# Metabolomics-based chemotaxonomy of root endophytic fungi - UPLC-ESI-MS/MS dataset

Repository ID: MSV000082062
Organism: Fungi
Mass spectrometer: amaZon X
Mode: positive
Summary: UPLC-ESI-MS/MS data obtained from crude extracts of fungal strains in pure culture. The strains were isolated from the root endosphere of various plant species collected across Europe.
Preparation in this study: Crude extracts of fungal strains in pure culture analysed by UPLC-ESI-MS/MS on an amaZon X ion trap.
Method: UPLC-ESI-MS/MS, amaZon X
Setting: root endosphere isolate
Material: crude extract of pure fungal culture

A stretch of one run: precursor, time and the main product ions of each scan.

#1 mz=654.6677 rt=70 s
(196.0872,100)
(197.0221,15)
(210.0913,88)
(211.0869,21)
(214.1163,78)
(228.1441,22)
(427.2317,18)
(441.1542,37)
(459.2426,18)
(487.1024,17)
(527.2335,34)
(541.2643,48)
(606.8035,16)
(617.9401,22)

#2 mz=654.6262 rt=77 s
(196.0696,100)
(210.1126,66)
(214.0932,46)
(228.0868,24)
(441.2317,22)
(458.3712,16)
(527.1447,16)
(528.3224,16)
(541.2423,37)
(542.2318,31)
(590.8490,21)
(591.7700,14)
(626.3246,27)
(635.9604,23)

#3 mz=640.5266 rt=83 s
(196.0598,100)
(214.1196,58)
(314.1599,11)
(385.2319,10)
(427.2273,35)
(432.1676,13)
(469.9800,18)
(527.2771,49)
(577.1310,14)
(596.9473,29)
(604.8745,12)
(612.3365,23)
(622.0180,12)
(622.8634,13)

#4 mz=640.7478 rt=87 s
(196.1073,100)
(214.1101,54)
(215.1028,13)
(315.1532,9)
(427.2115,29)
(428.1664,9)
(470.2612,8)
(470.9973,8)
(527.2358,33)
(528.0374,10)
(528.2439,14)
(602.9771,10)
(612.3570,13)
(620.8174,8)

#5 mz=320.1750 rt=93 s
(161.9651,8)
(164.9811,22)
(181.0482,25)
(249.0113,6)
(250.9943,7)
(272.0580,10)
(275.0805,9)
(286.0541,5)
(290.0789,100)
(291.1020,13)
(300.1666,7)
(300.9711,7)
(303.1292,9)
(304.0371,7)

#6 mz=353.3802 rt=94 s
(165.0251,53)
(167.9913,8)
(214.9720,100)
(215.9333,13)
(284.9632,80)
(285.9496,12)
(286.9489,9)
(307.9598,12)
(310.9556,8)
(320.9514,35)
(322.0353,13)
(332.1340,7)
(334.0879,38)
(336.2004,15)

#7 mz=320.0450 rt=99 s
(161.9750,22)
(163.0457,12)
(164.9909,12)
(180.9712,46)
(190.0170,20)
(251.0832,13)
(268.8343,12)
(272.0424,13)
(290.0465,100)
(295.7385,11)
(301.0399,18)
(302.8596,15)
(304.1730,13)
(307.0957,12)

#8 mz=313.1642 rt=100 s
(109.0977,29)
(133.0857,31)
(137.1057,47)
(201.0773,33)
(207.0228,22)
(212.0703,29)
(219.1230,23)
(220.1469,24)
(232.1340,27)
(239.1801,28)
(267.0992,31)
(293.0656,33)
(295.1082,58)
(296.2997,100)

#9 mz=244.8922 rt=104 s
(120.0627,75)
(134.9753,31)
(138.1470,29)
(144.0233,18)
(161.0843,22)
(171.0414,54)
(185.0844,22)
(199.9922,25)
(207.7720,53)
(215.1309,26)
(217.0886,100)
(224.8343,40)
(226.0509,24)
(228.9591,17)

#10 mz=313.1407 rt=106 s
(109.1123,69)
(123.0799,56)
(151.0886,41)
(171.8922,28)
(173.0892,41)
(178.1467,52)
(197.0460,50)
(211.0843,30)
(227.1924,47)
(293.9812,47)
(295.0347,29)
(295.9021,55)
(296.3640,100)
(297.0807,47)

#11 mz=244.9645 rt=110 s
(105.0704,14)
(120.0653,86)
(124.9624,12)
(133.0901,12)
(144.0370,17)
(145.0534,10)
(172.0427,14)
(173.8965,10)
(186.1820,62)
(201.0916,11)
(215.0014,10)
(217.0738,100)
(219.9282,14)
(226.9760,17)

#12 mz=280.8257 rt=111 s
(123.1074,4)
(147.0416,3)
(153.0167,14)
(161.1040,3)
(180.0313,100)
(181.0242,7)
(182.0138,11)
(245.2154,5)
(248.0097,4)
(252.1041,4)
(261.2059,5)
(262.1486,3)
(263.1840,7)

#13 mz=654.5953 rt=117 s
(196.0488,92)
(210.1092,100)
(214.0942,36)
(228.1982,14)
(269.0842,16)
(314.2004,14)
(427.1764,15)
(441.2335,28)
(445.2893,12)
(527.2444,23)
(541.3274,32)
(581.0531,13)
(590.8860,16)
(608.5298,11)

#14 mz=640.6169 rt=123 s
(186.0497,9)
(196.0745,100)
(197.1286,9)
(214.0936,58)
(427.1924,34)
(527.1902,26)
(529.3337,7)
(538.1890,9)
(576.8904,10)
(579.1230,8)
(593.7409,9)
(594.8975,7)
(603.4664,9)
(612.3558,12)

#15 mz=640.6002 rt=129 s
(196.0753,100)
(214.1073,45)
(268.0499,9)
(425.7511,10)
(427.1880,31)
(469.0851,9)
(527.2870,38)
(579.1183,8)
(589.6633,14)
(592.6844,9)
(603.0174,20)
(612.2640,28)
(615.0221,9)
(622.9950,12)

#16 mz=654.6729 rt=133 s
(196.1110,69)
(210.1161,100)
(214.0568,43)
(228.1821,17)
(314.0682,16)
(374.1468,20)
(427.2024,20)
(441.0922,24)
(527.2463,24)
(541.2675,43)
(542.2838,14)
(567.7367,19)
(582.2661,15)
(617.8667,17)

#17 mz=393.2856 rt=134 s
(225.1086,11)
(244.1468,11)
(252.1621,10)
(265.0774,13)
(266.0460,12)
(267.1242,26)
(268.1190,100)
(269.1534,38)
(297.1906,11)
(335.1440,13)
(375.2376,24)
(375.9018,13)
(376.4423,20)
(377.1579,15)

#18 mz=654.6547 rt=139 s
(196.1086,89)
(197.1339,19)
(210.1442,100)
(211.1794,20)
(214.0614,41)
(228.1201,15)
(427.1730,26)
(441.9611,17)
(527.2455,29)
(528.3373,16)
(541.2386,47)
(626.0798,19)
(626.3389,19)
(634.9508,16)

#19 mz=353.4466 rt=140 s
(164.9963,56)
(214.9547,93)
(215.9738,9)
(225.8660,11)
(254.0233,9)
(263.2347,10)
(285.0125,100)
(285.9482,13)
(287.0261,10)
(310.0064,13)
(321.0122,13)
(334.1430,37)
(335.0617,17)
(336.1250,15)

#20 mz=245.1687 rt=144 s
(120.1384,100)
(133.0841,18)
(134.0528,21)
(135.1646,39)
(144.0539,15)
(154.1472,14)
(186.1351,42)
(187.1164,24)
(199.0471,15)
(215.1025,30)
(216.9819,36)
(217.1585,16)
(225.0858,21)
(227.0188,37)

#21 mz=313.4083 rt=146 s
(103.0641,23)
(109.1145,95)
(120.8656,22)
(125.0651,30)
(139.1810,26)
(234.1834,27)
(239.0849,25)
(267.0704,24)
(267.9280,27)
(277.1837,28)
(284.0948,17)
(295.0297,48)
(296.2501,100)
(297.0670,25)

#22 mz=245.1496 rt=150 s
(120.0514,100)
(149.0843,11)
(161.1781,9)
(175.0637,10)
(186.2101,31)
(199.1196,8)
(200.0536,12)
(206.9904,7)
(209.0534,11)
(216.1756,7)
(217.0889,62)
(224.8659,12)
(227.0170,17)
(243.1467,7)

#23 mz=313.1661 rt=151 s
(135.0155,77)
(145.0456,51)
(172.0678,53)
(175.0970,52)
(209.9908,56)
(257.1512,64)
(267.2973,55)
(279.0916,68)
(293.0926,89)
(293.2931,92)
(294.1182,78)
(295.1403,100)
(295.3036,55)
(296.3424,59)

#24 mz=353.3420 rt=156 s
(149.9902,7)
(165.0695,60)
(214.9728,98)
(247.2716,7)
(285.0071,100)
(287.0696,12)
(295.9820,8)
(307.9367,8)
(310.9827,11)
(321.0497,16)
(334.0889,22)
(335.1098,13)
(336.0439,10)
(337.0742,7)

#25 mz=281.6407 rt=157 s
(153.0592,9)
(154.0521,4)
(177.1127,4)
(180.0153,100)
(181.0502,12)
(182.0378,13)
(191.2032,3)
(247.2395,16)
(249.1077,4)
(252.1786,5)
(262.0772,4)
(263.1455,7)
(264.1021,6)
(265.2207,14)

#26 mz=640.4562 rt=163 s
(196.1151,100)
(197.1180,7)
(213.8394,8)
(214.0615,28)
(214.2207,12)
(398.8763,7)
(427.2402,15)
(527.2760,24)
(575.8900,8)
(579.8954,6)
(603.9534,6)
(621.2729,6)
(623.0316,7)
(636.2382,8)

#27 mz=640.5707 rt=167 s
(196.0797,100)
(197.0632,11)
(214.1017,50)
(427.2167,26)
(465.8665,7)
(527.2095,43)
(575.9587,10)
(602.5590,12)
(612.0361,7)
(612.2507,15)
(614.1268,12)
(616.5266,8)
(621.8679,8)
(622.6473,9)

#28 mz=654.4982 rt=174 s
(196.0719,100)
(210.1147,88)
(214.1189,67)
(441.2787,22)
(442.2853,20)
(527.1876,37)
(528.1262,23)
(541.1312,25)
(581.1545,19)
(596.8722,17)
(607.8210,19)
(616.8676,17)
(624.0450,18)
(626.3005,32)

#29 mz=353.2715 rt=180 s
(164.9889,62)
(214.9312,100)
(215.9042,10)
(232.7719,8)
(284.9886,84)
(285.9584,21)
(286.9556,9)
(307.9259,12)
(321.0476,23)
(332.1763,9)
(334.1586,24)
(334.9291,9)
(335.1314,9)
(336.1218,13)

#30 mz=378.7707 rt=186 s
(177.0655,32)
(195.0411,13)
(253.2301,8)
(269.0231,99)
(270.0762,11)
(323.1048,52)
(324.0800,9)
(341.1346,53)
(342.0200,11)
(343.1019,8)
(359.0479,100)
(359.9516,19)
(360.1804,12)
(360.9754,11)

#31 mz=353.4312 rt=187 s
(165.0505,53)
(214.9635,100)
(215.9274,15)
(217.0083,24)
(240.9280,9)
(285.0173,73)
(287.0062,18)
(308.9184,12)
(310.9169,12)
(313.1381,11)
(332.8655,10)
(334.0826,44)
(335.0177,20)
(337.9623,9)

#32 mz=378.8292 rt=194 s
(177.1048,25)
(195.0390,28)
(253.1190,52)
(269.0579,91)
(295.2532,39)
(317.0552,35)
(323.0466,62)
(324.1667,23)
(333.9952,24)
(341.1416,23)
(342.4190,27)
(359.0971,100)
(359.9634,25)
(376.8152,21)

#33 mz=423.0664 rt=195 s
(246.1467,54)
(290.1475,42)
(311.1053,39)
(336.1017,40)
(379.1604,100)
(380.9377,39)
(385.9984,42)
(389.1156,40)
(390.0541,38)
(391.8344,51)
(404.9929,44)
(405.2629,43)
(406.0869,55)
(420.0220,47)

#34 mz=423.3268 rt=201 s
(121.0218,20)
(262.8967,25)
(334.0673,27)
(362.1117,22)
(379.1212,100)
(381.8814,37)
(385.9908,47)
(391.0639,26)
(404.0072,27)
(405.2856,22)
(406.0754,37)
(406.8115,31)
(407.1233,21)
(421.4042,19)

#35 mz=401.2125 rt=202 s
(133.0661,100)
(145.0840,59)
(189.0850,35)
(195.0551,31)
(207.0483,24)
(215.0958,13)
(239.0690,16)
(251.0577,38)
(295.1045,25)
(313.1671,29)
(357.1512,45)
(382.0519,16)
(383.2594,31)
(384.1186,15)

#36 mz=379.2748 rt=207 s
(195.0422,85)
(223.1550,47)
(247.9679,29)
(251.1574,78)
(253.1798,41)
(271.0625,26)
(295.1583,35)
(309.1456,43)
(322.1401,32)
(360.0446,100)
(360.2116,30)
(361.1273,46)
(362.0401,35)
(363.1597,30)

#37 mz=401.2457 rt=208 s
(133.0466,100)
(145.0530,40)
(163.0159,9)
(177.0728,25)
(189.0196,30)
(195.0583,16)
(207.0518,20)
(215.0581,9)
(239.0666,13)
(251.1042,62)
(295.0541,18)
(313.1556,27)
(357.1722,43)
(383.1689,15)

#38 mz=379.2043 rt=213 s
(171.0719,100)
(178.0217,79)
(185.0584,55)
(195.0907,94)
(268.9912,52)
(281.0493,76)
(293.1714,68)
(304.0842,55)
(309.3344,73)
(352.1156,56)
(358.7370,55)
(359.1177,52)
(360.1328,93)
(361.0003,83)

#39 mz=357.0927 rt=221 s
(133.0649,100)
(145.0454,53)
(195.0190,38)
(207.0587,39)
(216.9992,54)
(268.7737,23)
(269.1469,43)
(286.9945,38)
(313.2129,27)
(322.9321,28)
(336.6987,24)
(337.0869,45)
(339.0655,54)
(339.9302,30)

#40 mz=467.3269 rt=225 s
(215.0192,15)
(243.0556,15)
(291.1269,16)
(334.0875,16)
(335.0084,18)
(337.2174,15)
(406.1432,24)
(423.1960,100)
(424.2475,25)
(447.0910,16)
(448.2290,32)
(449.1685,73)
(449.9054,20)
(465.0108,30)

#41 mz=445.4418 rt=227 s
(133.0627,100)
(145.0545,55)
(163.0258,21)
(177.0964,75)
(189.0703,47)
(195.0864,32)
(207.0547,44)
(239.0796,32)
(251.1267,50)
(295.1080,43)
(339.1375,33)
(357.1433,74)
(401.1640,99)
(427.2103,30)

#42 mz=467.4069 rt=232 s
(224.9594,16)
(257.0856,17)
(258.8031,8)
(317.1697,47)
(334.0784,17)
(355.1468,10)
(361.1298,20)
(377.9906,15)
(379.0583,12)
(405.1021,35)
(423.1565,100)
(424.1781,10)
(424.9561,20)
(448.2405,13)

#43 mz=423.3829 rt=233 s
(180.0217,35)
(189.0531,21)
(209.9594,18)
(211.1161,35)
(264.9905,21)
(315.1474,23)
(317.0532,27)
(359.1485,19)
(379.1969,39)
(380.1708,100)
(394.9904,19)
(404.0268,24)
(405.2097,25)
(406.2421,24)

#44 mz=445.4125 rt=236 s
(133.0567,100)
(145.0425,56)
(177.0823,60)
(189.0530,36)
(195.0782,28)
(207.0454,21)
(215.0170,22)
(239.0794,29)
(251.0555,39)
(295.1060,45)
(339.1610,43)
(357.1429,55)
(401.1480,38)
(427.1301,26)

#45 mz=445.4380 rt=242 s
(133.0711,100)
(145.0342,53)
(177.0635,45)
(189.0768,26)
(195.1449,21)
(207.0170,18)
(215.0775,33)
(232.9562,16)
(239.1540,47)
(251.0787,52)
(295.1204,41)
(339.1161,27)
(357.1535,74)
(401.2264,66)

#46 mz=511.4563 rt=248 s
(317.1265,15)
(350.1468,16)
(362.0850,13)
(379.1781,24)
(423.1719,49)
(425.3030,13)
(437.0216,13)
(449.1467,18)
(464.8350,37)
(467.1729,100)
(468.3253,16)
(474.9918,15)
(481.1467,14)
(493.3222,23)

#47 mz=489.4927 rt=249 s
(145.0661,25)
(176.9476,51)
(177.1392,31)
(189.0441,46)
(215.1007,35)
(239.1113,40)
(251.1624,25)
(283.1227,23)
(295.0789,28)
(339.1432,32)
(401.1261,100)
(402.1076,17)
(445.1902,93)
(471.1945,26)

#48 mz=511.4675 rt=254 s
(286.9761,45)
(316.9594,30)
(336.0844,27)
(360.2406,20)
(361.1053,76)
(362.0598,41)
(379.2421,22)
(405.1714,41)
(422.2097,22)
(467.1485,100)
(468.2499,27)
(469.2292,27)
(492.2823,29)
(493.2150,49)

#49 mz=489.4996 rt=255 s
(145.0229,46)
(171.0963,29)
(177.1194,75)
(189.0403,46)
(215.0864,69)
(221.1288,32)
(239.1156,87)
(251.1436,33)
(283.1115,41)
(295.1052,77)
(339.0954,41)
(383.1474,80)
(401.2096,82)
(445.1741,100)

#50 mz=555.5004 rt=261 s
(289.1355,19)
(318.0789,16)
(335.0468,30)
(405.2311,45)
(423.2208,22)
(449.0926,35)
(467.1018,15)
(482.8968,24)
(493.2383,24)
(511.2033,100)
(512.3165,38)
(536.1653,16)
(537.2002,31)
(538.4592,22)

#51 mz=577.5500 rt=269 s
(177.0303,29)
(189.0479,36)
(195.0772,26)
(215.0588,48)
(221.0722,30)
(239.1277,49)
(251.0979,24)
(283.1248,48)
(327.1196,23)
(383.1375,45)
(427.1406,24)
(489.1650,77)
(532.8398,47)
(533.1586,100)

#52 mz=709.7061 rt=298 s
(239.0689,30)
(259.0509,26)
(283.1156,61)
(309.0667,26)
(339.3013,28)
(515.2155,31)
(559.2173,37)
(621.2250,53)
(646.9294,26)
(661.9666,35)
(663.8997,26)
(665.2590,100)
(671.8922,27)
(673.0054,42)

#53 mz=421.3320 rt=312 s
(133.0347,78)
(177.0547,84)
(236.1296,45)
(283.1406,50)
(295.0696,48)
(327.1052,48)
(371.1936,79)
(377.1828,60)
(399.1529,68)
(402.1047,73)
(403.1558,84)
(404.1940,49)
(410.7119,85)
(411.1502,100)

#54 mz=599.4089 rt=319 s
(247.0548,36)
(301.0447,30)
(303.0043,30)
(356.0223,40)
(423.0885,43)
(449.1911,32)
(555.1888,100)
(556.0822,36)
(565.9288,31)
(566.8367,31)
(579.5219,42)
(581.2301,69)
(581.4620,32)
(582.0105,32)

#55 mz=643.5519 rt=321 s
(389.3031,15)
(414.0463,15)
(415.0148,90)
(416.9726,15)
(467.2751,17)
(516.0250,22)
(525.1814,22)
(578.8048,15)
(585.9900,15)
(599.2396,100)
(614.6819,16)
(625.1081,61)
(625.5111,23)
(626.0461,14)

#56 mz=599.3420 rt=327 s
(369.0009,13)
(480.2749,13)
(510.0093,17)
(515.9576,13)
(537.1413,17)
(555.2961,100)
(556.3497,15)
(562.0842,21)
(565.1620,12)
(567.8981,14)
(580.0347,38)
(581.1870,35)
(582.2039,15)
(588.0881,14)

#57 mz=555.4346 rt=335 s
(320.1341,37)
(324.0802,42)
(492.0834,37)
(493.0551,49)
(502.2583,40)
(511.2139,44)
(512.3231,48)
(520.1530,88)
(535.9344,37)
(537.1046,100)
(537.3263,62)
(538.1044,42)
(539.1003,37)
(546.9098,32)

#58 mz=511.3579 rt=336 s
(253.1385,27)
(255.9717,29)
(281.1241,24)
(282.0053,42)
(283.9862,100)
(467.1598,50)
(468.9427,24)
(475.0764,25)
(475.9871,23)
(491.3004,18)
(492.1949,59)
(493.1902,48)
(494.1788,83)
(495.1696,27)

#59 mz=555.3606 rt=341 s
(253.0430,46)
(259.0279,40)
(325.1184,64)
(390.3973,33)
(493.2095,57)
(511.1830,69)
(516.1143,43)
(517.1233,77)
(518.1986,61)
(519.2377,81)
(522.0413,47)
(536.0895,90)
(537.1381,100)
(538.1942,51)

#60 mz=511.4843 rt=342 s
(283.9958,100)
(305.9981,24)
(379.1135,21)
(380.1518,21)
(401.2098,16)
(467.2034,41)
(468.1916,17)
(479.1344,17)
(492.0945,67)
(493.0910,30)
(493.2533,22)
(494.1026,50)
(495.1773,21)
(502.7504,18)

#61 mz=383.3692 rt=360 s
(168.9617,18)
(187.0357,100)
(188.0904,9)
(188.7719,5)
(205.0111,6)
(210.0051,8)
(219.0372,32)
(229.9904,5)
(231.0287,25)
(267.9578,5)
(336.0844,10)
(347.1720,6)
(365.1502,39)
(366.1479,9)

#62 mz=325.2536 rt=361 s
(107.1443,5)
(119.0598,4)
(123.1315,15)
(125.1001,4)
(129.0306,5)
(133.0493,13)
(137.1101,99)
(138.1661,4)
(161.0529,31)
(179.0552,68)
(180.0847,9)
(197.0671,9)
(307.0893,100)
(308.0902,16)

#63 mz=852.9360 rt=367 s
(380.3160,4)
(398.3271,24)
(399.3475,6)
(560.2362,3)
(706.3826,100)
(707.3765,37)
(708.3897,10)

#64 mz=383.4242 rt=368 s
(147.0531,11)
(169.0614,12)
(187.0211,59)
(188.0567,13)
(204.9814,20)
(219.0556,26)
(231.0336,52)
(266.1019,12)
(317.2036,14)
(318.0222,11)
(346.1881,16)
(364.1876,29)
(365.0939,100)
(366.1887,29)

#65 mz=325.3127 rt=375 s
(105.0799,5)
(109.1214,16)
(110.1123,4)
(123.0841,3)
(133.0784,18)
(137.0947,74)
(138.0680,12)
(151.0814,4)
(161.0596,24)
(179.0536,36)
(180.0524,6)
(197.1147,5)
(307.0953,100)
(308.1349,11)

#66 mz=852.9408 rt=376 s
(380.2696,5)
(383.2004,4)
(398.3770,22)
(399.2492,5)
(704.3758,4)
(706.3994,100)
(707.3894,44)
(708.3766,8)
(850.4906,4)

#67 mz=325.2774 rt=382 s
(109.1441,10)
(133.1277,16)
(137.0842,79)
(138.0781,5)
(151.0547,7)
(161.0824,16)
(179.0444,43)
(197.0007,5)
(221.1360,5)
(293.2030,5)
(305.0990,11)
(306.3686,6)
(307.0918,100)
(308.1147,7)

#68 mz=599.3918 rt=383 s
(387.1988,20)
(391.1462,18)
(451.1288,21)
(511.1026,29)
(512.2986,23)
(535.0972,21)
(537.1112,32)
(555.2055,100)
(556.1846,34)
(559.8112,25)
(579.2205,22)
(580.1302,46)
(581.1853,52)
(582.0474,24)

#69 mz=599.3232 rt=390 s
(387.1402,26)
(393.2794,37)
(465.0753,39)
(511.2681,26)
(532.3973,25)
(535.1489,25)
(537.1858,38)
(555.1967,100)
(577.5175,27)
(580.0802,38)
(580.2538,32)
(581.2104,66)
(581.9025,26)
(583.0963,28)

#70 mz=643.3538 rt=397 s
(331.0793,100)
(332.1179,63)
(333.1537,90)
(334.0997,51)
(335.1853,29)
(345.1141,16)
(347.1046,11)
(454.7468,9)
(481.2720,9)
(537.2295,11)
(599.1985,38)
(600.1536,15)
(607.0665,11)
(624.2141,24)

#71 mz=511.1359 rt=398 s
(195.1065,27)
(365.1639,34)
(383.1718,51)
(437.2338,39)
(448.1505,42)
(466.2290,35)
(467.2099,53)
(473.2178,33)
(475.1361,25)
(491.0837,73)
(491.7879,29)
(492.2065,63)
(493.1227,79)
(494.1960,100)

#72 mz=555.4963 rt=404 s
(331.1136,31)
(365.2601,35)
(467.1354,59)
(477.1905,55)
(495.2415,34)
(511.2266,100)
(512.0137,28)
(518.1555,29)
(519.1782,39)
(519.9587,39)
(522.9719,29)
(525.1455,27)
(537.1175,77)
(538.2227,35)

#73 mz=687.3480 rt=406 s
(331.0718,30)
(333.1658,89)
(375.1714,21)
(391.1565,21)
(506.3378,36)
(599.2078,37)
(600.2767,25)
(643.2499,97)
(649.0612,20)
(667.1284,37)
(668.2998,100)
(668.9675,21)
(669.3115,88)
(670.3391,29)

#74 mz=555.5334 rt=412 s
(222.0677,52)
(235.0779,55)
(275.0729,100)
(276.0172,33)
(343.0202,29)
(469.1957,40)
(510.9820,29)
(511.2441,55)
(512.1646,31)
(520.1360,32)
(536.0994,39)
(537.1711,80)
(538.1646,63)
(539.1599,42)

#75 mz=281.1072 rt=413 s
(109.1036,11)
(135.1025,5)
(149.0912,5)
(173.0837,8)
(175.0942,3)
(187.0983,4)
(189.1086,18)
(190.0955,3)
(217.0980,6)
(221.1382,4)
(227.1695,10)
(245.1090,100)
(246.0874,9)
(263.1218,6)

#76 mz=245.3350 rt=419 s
(109.0783,28)
(147.0968,15)
(149.0765,15)
(159.0743,14)
(161.0781,19)
(171.0426,19)
(173.0886,47)
(175.0902,18)
(187.0943,16)
(189.0750,100)
(199.1025,19)
(203.1982,16)
(217.1324,42)
(227.0573,51)

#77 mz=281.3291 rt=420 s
(109.0970,6)
(135.0773,4)
(149.1017,3)
(173.0907,7)
(175.0605,4)
(187.0518,3)
(189.1568,14)
(199.1432,4)
(203.1060,4)
(217.1129,4)
(227.1099,9)
(245.0903,100)
(246.0904,12)
(263.1198,7)

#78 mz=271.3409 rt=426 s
(154.9900,15)
(201.1776,20)
(211.0216,14)
(225.1469,25)
(229.0844,24)
(233.1151,13)
(239.1155,12)
(243.1184,25)
(245.8651,15)
(250.8031,100)
(251.1294,68)
(253.0594,68)
(253.9594,22)
(254.9591,13)

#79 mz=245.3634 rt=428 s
(109.0121,30)
(120.0962,47)
(135.0684,19)
(143.1224,23)
(146.9008,30)
(149.0408,25)
(159.0563,25)
(172.9980,46)
(185.1061,19)
(186.2073,33)
(189.0804,100)
(217.1371,84)
(225.0883,24)
(227.0945,85)

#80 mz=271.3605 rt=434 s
(107.0420,36)
(159.1730,87)
(197.0488,60)
(201.1500,47)
(206.9815,62)
(208.9670,40)
(217.2084,61)
(221.0219,34)
(234.1472,33)
(242.9971,45)
(250.9518,58)
(252.1853,59)
(254.0531,100)
(254.9599,54)

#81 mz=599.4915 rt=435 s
(301.1051,64)
(423.9280,18)
(467.1461,31)
(478.1905,37)
(493.1371,25)
(531.1380,21)
(537.1499,27)
(549.3521,18)
(555.2543,100)
(556.1498,17)
(563.1133,58)
(565.2222,23)
(580.0582,18)
(581.0815,63)

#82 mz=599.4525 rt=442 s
(303.0458,33)
(307.3180,23)
(443.1529,27)
(467.1698,35)
(469.1308,28)
(493.3206,30)
(536.1412,29)
(539.2155,38)
(555.2885,80)
(580.1228,45)
(580.2916,32)
(581.1753,100)
(582.1162,55)
(583.1025,31)

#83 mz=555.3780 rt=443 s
(271.0572,28)
(289.1385,41)
(341.0258,18)
(387.1053,34)
(415.1122,100)
(493.1691,27)
(495.1130,20)
(511.2822,30)
(535.1642,44)
(536.1682,66)
(537.1818,79)
(537.9754,25)
(538.3300,20)
(539.2575,18)

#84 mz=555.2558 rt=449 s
(289.1034,100)
(290.1378,28)
(291.0830,11)
(337.1223,7)
(423.2994,8)
(497.3014,7)
(510.0860,9)
(511.1432,11)
(521.0746,12)
(535.1692,10)
(536.2129,22)
(536.8716,12)
(537.2394,16)
(538.2670,21)

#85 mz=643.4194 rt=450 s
(289.0392,10)
(331.1162,10)
(333.1422,100)
(334.1821,15)
(381.1508,11)
(523.0717,6)
(579.0024,6)
(596.0638,5)
(599.2491,6)
(623.4182,4)
(624.1420,9)
(625.2032,11)
(626.0483,5)
(626.3334,5)

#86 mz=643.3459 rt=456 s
(329.0758,4)
(333.1461,100)
(334.1351,23)
(335.0959,4)
(348.0508,5)
(349.1465,5)
(599.2067,3)
(607.1995,3)
(624.2294,3)

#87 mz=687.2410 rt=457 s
(348.1281,23)
(361.1257,17)
(375.1138,22)
(643.2528,18)
(649.2846,53)
(650.3759,28)
(651.2778,15)
(653.2557,14)
(654.2424,17)
(655.2311,17)
(667.3060,85)
(668.3009,100)
(669.2807,87)
(670.2374,16)

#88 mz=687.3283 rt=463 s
(289.0986,21)
(599.2766,23)
(600.2567,29)
(631.1793,20)
(641.1369,19)
(643.2956,52)
(649.2407,53)
(650.1323,18)
(653.1624,18)
(655.1611,18)
(667.2014,82)
(668.2208,100)
(669.2540,58)
(670.3039,18)

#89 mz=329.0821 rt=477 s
(184.0532,10)
(195.1109,10)
(221.0284,41)
(238.7610,14)
(245.2363,9)
(284.1804,16)
(285.0500,14)
(291.1691,20)
(293.1776,9)
(301.2092,14)
(309.1250,26)
(309.9476,9)
(311.1030,100)
(312.2199,18)

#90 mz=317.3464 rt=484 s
(161.0079,5)
(190.8844,6)
(198.9598,4)
(236.0028,35)
(241.0817,11)
(241.9913,5)
(255.1467,4)
(258.9917,10)
(267.0578,12)
(273.1165,44)
(285.0563,100)
(285.9648,8)
(286.2334,7)
(299.0188,11)

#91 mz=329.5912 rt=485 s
(257.1093,4)
(259.0340,5)
(285.1222,100)
(286.1021,11)
(287.1283,4)
(311.0799,24)
(312.1356,5)
